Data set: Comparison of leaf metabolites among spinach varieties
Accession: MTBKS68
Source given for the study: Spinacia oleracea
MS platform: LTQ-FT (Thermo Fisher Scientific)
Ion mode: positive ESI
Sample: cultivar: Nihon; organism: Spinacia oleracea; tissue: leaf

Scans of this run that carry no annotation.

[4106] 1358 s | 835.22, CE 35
455.10 | 0.07
601.54 | 0.08
672.65 | 0.15
681.80 | 0.14
695.86 | 0.60
696.91 | 0.07
743.51 | 0.11
744.52 | 0.08
752.27 | 0.36
753.08 | 0.33
757.61 | 0.20
773.05 | 0.20
781.17 | 0.08
786.16 | 0.07
794.34 | 0.69
795.89 | 0.12
802.99 | 1.00
809.42 | 0.13
813.57 | 0.17
816.90 | 0.18
825.23 | 0.07
826.62 | 0.08

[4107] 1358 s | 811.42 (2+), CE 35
665.98 | 0.05
666.62 | 0.12
680.24 | 0.54
680.93 | 0.16
722.94 | 0.22
728.15 | 0.06
736.77 | 1.00
737.48 | 0.32
788.41 | 0.20
793.28 | 0.10
794.16 | 0.09
1066.40 | 0.08
1164.47 | 0.10
1165.51 | 0.21
1166.65 | 0.06
1222.47 | 0.09

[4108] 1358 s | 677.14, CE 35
247.26 | 0.08
288.28 | 0.16
336.92 | 0.10
371.46 | 0.08
372.09 | 0.14
392.14 | 0.12
462.44 | 0.07
485.23 | 0.13
504.03 | 0.08
505.05 | 0.15
522.02 | 0.41
548.63 | 0.10
554.42 | 0.34
596.28 | 0.08
615.32 | 0.13
633.59 | 0.19
635.36 | 0.08
645.26 | 0.27
649.90 | 0.17
659.15 | 1.00
660.77 | 0.08
662.53 | 0.15

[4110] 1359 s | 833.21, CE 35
318.10 | 0.38
333.08 | 1.00
338.94 | 0.27
356.14 | 0.24
441.01 | 0.22
454.66 | 0.43
618.16 | 0.35
652.92 | 0.32
670.29 | 0.50
671.58 | 0.21
687.23 | 0.28
709.15 | 0.23
712.24 | 0.36
730.86 | 0.32
771.82 | 0.55
788.70 | 0.65
796.86 | 0.38
801.08 | 0.59
809.90 | 0.31
813.19 | 0.57
815.11 | 0.30
817.83 | 0.66

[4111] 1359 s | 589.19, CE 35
291.14 | 0.07
311.08 | 0.38
323.23 | 0.53
325.10 | 0.05
335.13 | 0.09
341.23 | 0.05
347.24 | 0.07
365.08 | 0.04
377.14 | 0.07
401.17 | 0.13
417.10 | 0.06
419.08 | 0.05
505.04 | 0.11
523.09 | 0.27
541.07 | 0.31
559.03 | 1.00
571.20 | 0.05

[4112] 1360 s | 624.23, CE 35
311.21 | 0.16
323.23 | 0.12
325.18 | 0.05
523.00 | 0.21
541.09 | 0.18
559.00 | 0.82
588.15 | 0.11
588.98 | 1.00

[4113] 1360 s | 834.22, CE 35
333.90 | 0.09
426.37 | 0.08
598.78 | 0.14
613.29 | 0.09
682.10 | 0.35
688.80 | 0.11
695.72 | 0.45
706.25 | 0.09
738.31 | 0.09
747.84 | 0.39
752.39 | 0.58
762.77 | 0.10
779.32 | 0.19
793.71 | 0.20
797.52 | 0.25
802.41 | 1.00
805.25 | 0.12
809.35 | 0.40
809.96 | 0.15
811.92 | 0.19
816.88 | 0.25
825.47 | 0.13

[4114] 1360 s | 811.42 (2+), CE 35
665.79 | 0.04
666.50 | 0.19
680.24 | 0.53
680.98 | 0.17
722.96 | 0.15
723.60 | 0.07
727.75 | 0.05
728.55 | 0.05
736.76 | 1.00
737.43 | 0.27
788.45 | 0.22
793.33 | 0.08
794.09 | 0.09
1065.42 | 0.04
1066.38 | 0.07
1164.57 | 0.08
1165.53 | 0.16
1166.62 | 0.07
1222.57 | 0.09

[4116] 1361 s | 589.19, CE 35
229.19 | 0.05
279.24 | 0.05
291.14 | 0.06
311.08 | 0.43
323.10 | 0.52
325.17 | 0.06
335.23 | 0.11
340.98 | 0.06
347.19 | 0.10
353.10 | 0.06
365.01 | 0.08
377.07 | 0.08
379.19 | 0.04
401.22 | 0.14
419.16 | 0.07
505.00 | 0.15
523.10 | 0.26
541.05 | 0.28
558.56 | 0.12
559.16 | 1.00
571.14 | 0.05

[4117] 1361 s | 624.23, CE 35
311.13 | 0.20
323.15 | 0.15
505.08 | 0.05
523.08 | 0.20
541.05 | 0.24
559.03 | 1.00
588.40 | 0.40
589.07 | 0.97

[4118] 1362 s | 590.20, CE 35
311.15 | 0.15
312.21 | 0.20
323.16 | 0.18
324.15 | 0.22
336.27 | 0.06
366.25 | 0.05
402.11 | 0.09
419.21 | 0.05
506.10 | 0.09
524.07 | 0.17
541.47 | 0.09
542.17 | 0.20
559.02 | 0.16
560.06 | 1.00
571.14 | 0.05
572.13 | 0.06

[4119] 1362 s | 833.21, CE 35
332.96 | 0.52
339.22 | 0.83
393.08 | 0.74
404.46 | 0.95
437.24 | 0.46
456.09 | 0.34
477.38 | 0.45
495.10 | 0.63
573.25 | 0.50
594.65 | 0.64
627.23 | 0.36
667.35 | 0.64
670.66 | 0.75
671.50 | 1.00
716.83 | 0.46
751.79 | 0.78
771.45 | 0.35
772.74 | 0.40
790.07 | 0.56
808.39 | 0.40
814.38 | 0.44
815.04 | 0.73

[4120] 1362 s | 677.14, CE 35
286.08 | 0.07
288.24 | 0.08
340.63 | 0.05
437.27 | 0.07
489.16 | 0.04
505.10 | 0.30
522.01 | 0.14
559.37 | 0.07
561.00 | 0.04
586.90 | 0.05
633.19 | 0.10
644.06 | 0.05
645.25 | 0.45
659.10 | 1.00
659.90 | 0.12

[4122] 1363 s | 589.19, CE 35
175.22 | 0.05
229.10 | 0.07
291.17 | 0.07
311.15 | 0.37
323.18 | 0.44
325.17 | 0.05
335.10 | 0.11
347.32 | 0.09
365.11 | 0.07
377.14 | 0.06
401.19 | 0.10
417.10 | 0.05
419.18 | 0.06
505.18 | 0.12
523.19 | 0.21
541.07 | 0.26
559.01 | 1.00
570.86 | 0.06

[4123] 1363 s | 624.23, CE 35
311.20 | 0.15
323.21 | 0.10
505.13 | 0.04
523.03 | 0.13
541.17 | 0.12
558.97 | 0.79
588.76 | 1.00

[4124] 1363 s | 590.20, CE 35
291.18 | 0.04
292.21 | 0.05
311.11 | 0.19
312.23 | 0.23
323.07 | 0.25
324.10 | 0.30
335.16 | 0.06
336.21 | 0.09
341.37 | 0.04
348.28 | 0.08
366.09 | 0.06
402.20 | 0.10
420.23 | 0.07
506.17 | 0.11
523.13 | 0.09
524.17 | 0.26
541.33 | 0.11
542.17 | 0.20
559.07 | 0.27
560.13 | 1.00
571.33 | 0.06
572.05 | 0.05

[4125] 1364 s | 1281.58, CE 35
1232.30 | 1.00

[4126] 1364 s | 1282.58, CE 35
562.00 | 1.00

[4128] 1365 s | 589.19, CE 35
229.20 | 0.05
291.14 | 0.08
311.21 | 0.41
323.07 | 0.45
325.11 | 0.05
335.20 | 0.10
347.22 | 0.06
365.15 | 0.07
377.11 | 0.06
401.07 | 0.12
419.24 | 0.07
505.08 | 0.11
523.09 | 0.26
541.08 | 0.22
559.08 | 1.00

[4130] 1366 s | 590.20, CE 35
280.19 | 0.06
292.36 | 0.05
311.15 | 0.18
312.11 | 0.42
322.30 | 0.05
323.31 | 0.24
324.27 | 0.44
336.21 | 0.11
348.28 | 0.10
354.13 | 0.05
363.27 | 0.05
366.18 | 0.07
402.09 | 0.18
420.28 | 0.08
435.90 | 0.05
506.02 | 0.23
523.52 | 0.05
524.18 | 0.24
541.94 | 0.30
559.38 | 0.19
560.08 | 1.00
572.06 | 0.16

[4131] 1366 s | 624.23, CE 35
311.17 | 0.15
323.17 | 0.08
340.82 | 0.05
523.01 | 0.14
541.03 | 0.19
559.01 | 0.68
588.78 | 1.00

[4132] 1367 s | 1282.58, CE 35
456.33 | 1.00
796.46 | 0.25
1126.42 | 0.82

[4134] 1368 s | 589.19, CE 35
229.15 | 0.05
279.11 | 0.06
291.22 | 0.07
311.13 | 0.43
323.17 | 0.53
335.13 | 0.13
341.13 | 0.05
347.23 | 0.05
365.15 | 0.05
377.12 | 0.07
401.18 | 0.13
417.12 | 0.06
419.16 | 0.05
435.14 | 0.04
505.05 | 0.15
523.12 | 0.26
541.14 | 0.29
559.14 | 1.00

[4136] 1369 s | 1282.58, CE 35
947.14 | 1.00

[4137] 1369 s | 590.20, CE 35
291.22 | 0.06
311.21 | 0.18
312.17 | 0.22
323.19 | 0.18
324.11 | 0.28
335.20 | 0.06
341.33 | 0.04
342.26 | 0.05
348.20 | 0.05
366.16 | 0.06
402.17 | 0.12
420.08 | 0.07
438.22 | 0.05
450.70 | 0.06
506.23 | 0.05
524.01 | 0.20
541.43 | 0.07
542.15 | 0.31
559.42 | 0.22
560.18 | 1.00

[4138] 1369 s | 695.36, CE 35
278.96 | 0.09
279.58 | 0.06
321.01 | 0.87
322.10 | 0.37
349.13 | 0.06
437.09 | 0.06
443.91 | 0.06
450.10 | 0.10
455.24 | 0.14
485.36 | 0.20
486.16 | 0.17
493.71 | 0.08
519.78 | 0.07
524.17 | 0.05
594.99 | 0.05
613.95 | 0.10
645.05 | 0.10
659.57 | 0.10
663.05 | 0.12
670.30 | 0.06
672.19 | 0.05
677.21 | 1.00

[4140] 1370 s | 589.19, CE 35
175.09 | 0.05
229.25 | 0.06
279.24 | 0.05
291.05 | 0.08
311.10 | 0.37
323.27 | 0.55
325.28 | 0.05
335.21 | 0.12
341.00 | 0.08
347.15 | 0.07
365.22 | 0.06
377.21 | 0.10
401.18 | 0.13
419.04 | 0.08
435.17 | 0.04
505.04 | 0.12
523.02 | 0.29
540.54 | 0.07
541.21 | 0.22
558.57 | 0.13
559.22 | 1.00
571.12 | 0.06

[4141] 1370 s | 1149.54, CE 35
693.16 | 0.74
810.38 | 1.00
901.40 | 0.42
929.41 | 0.94
1090.66 | 0.69

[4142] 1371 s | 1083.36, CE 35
579.69 | 0.45
801.90 | 0.13
898.45 | 0.33
921.22 | 0.12
937.22 | 0.28
1011.34 | 0.38
1012.40 | 0.23
1030.45 | 1.00
1055.25 | 0.40

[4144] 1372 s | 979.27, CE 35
363.13 | 0.10
389.30 | 0.15
799.56 | 0.12
803.59 | 0.06
898.51 | 0.32
908.56 | 0.14
911.24 | 0.65
914.01 | 0.70
917.96 | 1.00
931.33 | 0.23
933.55 | 0.67
939.21 | 0.47
950.71 | 0.63
951.59 | 0.14

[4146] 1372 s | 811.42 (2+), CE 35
666.30 | 0.12
680.19 | 0.40
680.95 | 0.11
722.72 | 0.13
723.47 | 0.06
727.95 | 0.04
736.90 | 1.00
737.87 | 0.05
788.46 | 0.17
793.52 | 0.09
1065.47 | 0.05
1066.46 | 0.06
1164.67 | 0.08
1165.54 | 0.15
1166.61 | 0.05
1222.58 | 0.07

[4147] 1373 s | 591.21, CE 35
180.99 | 0.47
271.13 | 0.25
289.14 | 0.70
324.99 | 0.21
375.01 | 0.39
393.09 | 1.00
402.98 | 0.23
411.09 | 0.81
413.12 | 0.21
415.50 | 0.28
429.18 | 0.23
494.62 | 0.53
501.26 | 0.21
510.10 | 0.45
522.16 | 0.39
536.68 | 0.45
542.28 | 0.25
549.11 | 0.30
555.17 | 0.54
561.27 | 0.72
573.05 | 0.31
582.81 | 0.23

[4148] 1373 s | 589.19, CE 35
187.25 | 0.07
279.21 | 0.14
290.83 | 0.12
299.26 | 0.07
311.18 | 0.32
321.15 | 0.07
323.22 | 0.36
325.17 | 0.07
335.16 | 0.20
379.26 | 0.05
401.18 | 0.10
417.15 | 0.06
431.84 | 0.10
446.46 | 0.08
520.47 | 0.07
522.90 | 0.20
532.99 | 0.07
541.21 | 0.40
553.35 | 0.08
557.20 | 0.15
559.11 | 1.00
571.19 | 0.24

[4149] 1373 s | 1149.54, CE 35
564.21 | 0.21
583.89 | 0.22
808.22 | 0.52
810.36 | 0.88
834.33 | 0.17
936.91 | 0.38
987.41 | 0.48
1082.74 | 1.00
1131.14 | 0.98

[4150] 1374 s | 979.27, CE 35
615.53 | 0.17
699.64 | 0.88
740.47 | 0.43
744.85 | 1.00
805.64 | 0.24
903.22 | 0.48
917.63 | 0.34
941.70 | 0.50
958.97 | 0.75
961.28 | 0.69

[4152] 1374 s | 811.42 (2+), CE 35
666.29 | 0.09
680.25 | 0.54
680.97 | 0.18
722.72 | 0.11
723.36 | 0.06
728.09 | 0.07
736.34 | 0.13
736.98 | 1.00
737.91 | 0.04
788.50 | 0.23
793.56 | 0.09
1066.51 | 0.07
1164.46 | 0.08
1165.53 | 0.19
1166.58 | 0.07
1222.51 | 0.09

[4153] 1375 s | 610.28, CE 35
195.17 | 0.18
196.21 | 0.06
236.17 | 0.09
237.31 | 0.04
365.18 | 0.09
366.16 | 0.13
368.21 | 0.08
369.29 | 0.10
397.18 | 0.70
398.19 | 0.84
436.16 | 0.12
437.20 | 0.11
448.17 | 0.74
449.17 | 1.00
577.24 | 0.10
578.21 | 0.34
592.20 | 0.04

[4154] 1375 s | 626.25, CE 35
219.22 | 0.43
289.04 | 0.11
313.04 | 0.05
381.63 | 0.08
382.28 | 0.11
392.98 | 0.09
395.13 | 0.06
396.23 | 0.13
410.92 | 0.09
413.34 | 0.28
414.31 | 0.30
415.24 | 0.07
416.21 | 0.09
464.34 | 0.06
467.23 | 0.06
560.95 | 0.17
578.68 | 0.06
582.29 | 0.06
590.75 | 1.00
593.91 | 0.08
608.26 | 0.89
609.26 | 0.09

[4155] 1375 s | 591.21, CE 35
217.20 | 0.17
311.29 | 0.17
323.06 | 0.26
357.16 | 0.21
375.31 | 0.21
379.13 | 0.48
381.26 | 0.24
393.20 | 0.61
410.99 | 0.44
421.30 | 0.20
476.28 | 0.21
483.34 | 0.30
494.56 | 0.21
501.10 | 1.00
510.32 | 0.56
523.18 | 0.16
527.95 | 0.17
530.14 | 0.19
547.05 | 0.23
572.22 | 0.23
573.20 | 0.55
574.16 | 0.23

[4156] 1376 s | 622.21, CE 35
177.16 | 0.11
374.07 | 1.00
604.25 | 0.05

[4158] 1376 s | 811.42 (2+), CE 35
308.25 | 0.05
666.32 | 0.19
680.15 | 0.64
680.91 | 0.16
722.85 | 0.19
727.76 | 0.07
736.72 | 1.00
737.42 | 0.45
788.49 | 0.27
793.46 | 0.09
794.46 | 0.04
801.92 | 0.04
994.52 | 0.05
1065.48 | 0.07
1066.49 | 0.11
1164.56 | 0.13
1165.54 | 0.22
1166.55 | 0.08
1221.57 | 0.05
1222.49 | 0.10
1223.48 | 0.05

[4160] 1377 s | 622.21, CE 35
177.19 | 0.08
374.07 | 1.00

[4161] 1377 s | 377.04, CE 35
308.07 | 0.33
309.02 | 1.00

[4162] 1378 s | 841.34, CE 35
464.18 | 0.08
490.11 | 0.09
522.20 | 0.19
611.25 | 0.06
629.07 | 0.08
643.07 | 0.04
647.19 | 0.49
652.15 | 0.06
679.22 | 1.00
684.19 | 0.04
773.17 | 0.09
791.25 | 0.10
809.28 | 0.36
823.16 | 0.05

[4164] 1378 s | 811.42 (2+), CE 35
666.23 | 0.15
666.99 | 0.05
680.20 | 0.47
681.03 | 0.11
722.80 | 0.09
723.46 | 0.04
728.06 | 0.08
736.87 | 1.00
737.87 | 0.05
788.42 | 0.18
793.61 | 0.07
1065.47 | 0.04
1066.58 | 0.05
1164.52 | 0.06
1165.41 | 0.13
1166.50 | 0.05
1222.58 | 0.08

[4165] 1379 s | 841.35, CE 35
464.15 | 0.09
490.07 | 0.07
522.03 | 0.13
611.23 | 0.04
629.17 | 0.07
643.15 | 0.06
647.17 | 0.68
679.12 | 1.00
773.04 | 0.04
791.25 | 0.07
809.14 | 0.34

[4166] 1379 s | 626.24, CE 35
189.17 | 0.08
219.06 | 0.09
340.22 | 0.04
382.21 | 0.27
395.43 | 0.05
396.34 | 0.09
413.31 | 0.12
414.32 | 0.33
416.22 | 0.07
449.47 | 0.05
471.82 | 0.04
501.67 | 0.05
503.24 | 0.06
565.46 | 0.06
576.17 | 0.05
578.85 | 0.06
590.69 | 0.18
594.28 | 0.12
608.30 | 1.00
609.20 | 0.09

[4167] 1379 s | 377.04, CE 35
308.14 | 0.36
309.03 | 1.00

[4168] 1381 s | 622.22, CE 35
177.08 | 0.16
184.18 | 0.04
212.18 | 0.05
374.15 | 1.00
379.17 | 0.04
411.32 | 0.04
446.21 | 0.10
553.67 | 0.06
578.07 | 0.05
590.44 | 0.05
604.22 | 0.25

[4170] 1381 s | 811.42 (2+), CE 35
666.19 | 0.13
666.95 | 0.04
680.31 | 0.52
722.77 | 0.09
736.90 | 1.00
737.89 | 0.04
788.50 | 0.20
793.44 | 0.08
1066.44 | 0.05
1164.37 | 0.06
1165.50 | 0.15
1166.54 | 0.04
1222.53 | 0.08

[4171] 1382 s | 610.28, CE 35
174.25 | 0.05
195.15 | 0.16
196.14 | 0.05
236.19 | 0.08
237.17 | 0.04
365.19 | 0.09
366.19 | 0.13
368.20 | 0.11
369.26 | 0.10
397.23 | 0.76
398.20 | 0.95
435.40 | 0.04
436.18 | 0.10
437.17 | 0.11
448.20 | 0.86
449.21 | 1.00
577.14 | 0.10
578.28 | 0.38
592.23 | 0.05
593.30 | 0.05

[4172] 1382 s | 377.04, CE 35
308.00 | 0.29
308.99 | 1.00

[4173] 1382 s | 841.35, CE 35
464.30 | 0.15
490.17 | 0.06
508.05 | 0.07
522.17 | 0.20
629.39 | 0.05
643.01 | 0.17
647.09 | 0.49
679.06 | 1.00
684.18 | 0.04
773.32 | 0.09
791.20 | 0.10
809.26 | 0.38
823.35 | 0.05

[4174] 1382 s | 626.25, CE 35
195.08 | 0.05
279.28 | 0.05
283.23 | 0.05
396.02 | 0.05
410.72 | 0.06
413.26 | 0.14
414.29 | 0.45
415.82 | 0.06
493.67 | 0.04
545.03 | 0.07
581.92 | 0.10
590.73 | 0.07
608.33 | 1.00
609.37 | 0.05

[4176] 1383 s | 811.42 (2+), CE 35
666.13 | 0.14
679.97 | 0.14
680.58 | 0.45
722.74 | 0.11
728.15 | 0.07
736.89 | 1.00
788.33 | 0.14
789.03 | 0.05
793.68 | 0.10
1065.49 | 0.04
1066.46 | 0.07
1164.46 | 0.07
1165.52 | 0.19
1166.51 | 0.06
1222.51 | 0.06

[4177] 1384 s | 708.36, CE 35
455.22 | 0.05
672.26 | 0.36
690.34 | 1.00

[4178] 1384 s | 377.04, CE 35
308.01 | 0.32
308.99 | 1.00

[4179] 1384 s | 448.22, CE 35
137.20 | 0.07
153.16 | 0.05
209.18 | 0.05
225.20 | 0.05
233.13 | 0.12
251.19 | 1.00
269.11 | 0.13
430.42 | 0.15
431.04 | 0.05
431.75 | 0.05

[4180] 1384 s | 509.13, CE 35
347.10 | 1.00

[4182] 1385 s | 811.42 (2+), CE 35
666.25 | 0.16
667.13 | 0.06
680.25 | 0.57
680.96 | 0.17
722.80 | 0.10
723.52 | 0.05
728.08 | 0.09
736.71 | 1.00
737.47 | 0.34
788.29 | 0.16
788.96 | 0.06
793.63 | 0.11
794.42 | 0.05
1066.43 | 0.08
1164.58 | 0.11
1165.48 | 0.20
1166.50 | 0.07
1221.56 | 0.05
1222.46 | 0.09

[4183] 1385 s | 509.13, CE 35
347.13 | 1.00

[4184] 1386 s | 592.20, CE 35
177.13 | 0.20
344.11 | 1.00

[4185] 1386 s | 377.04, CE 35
308.02 | 0.30
308.99 | 1.00
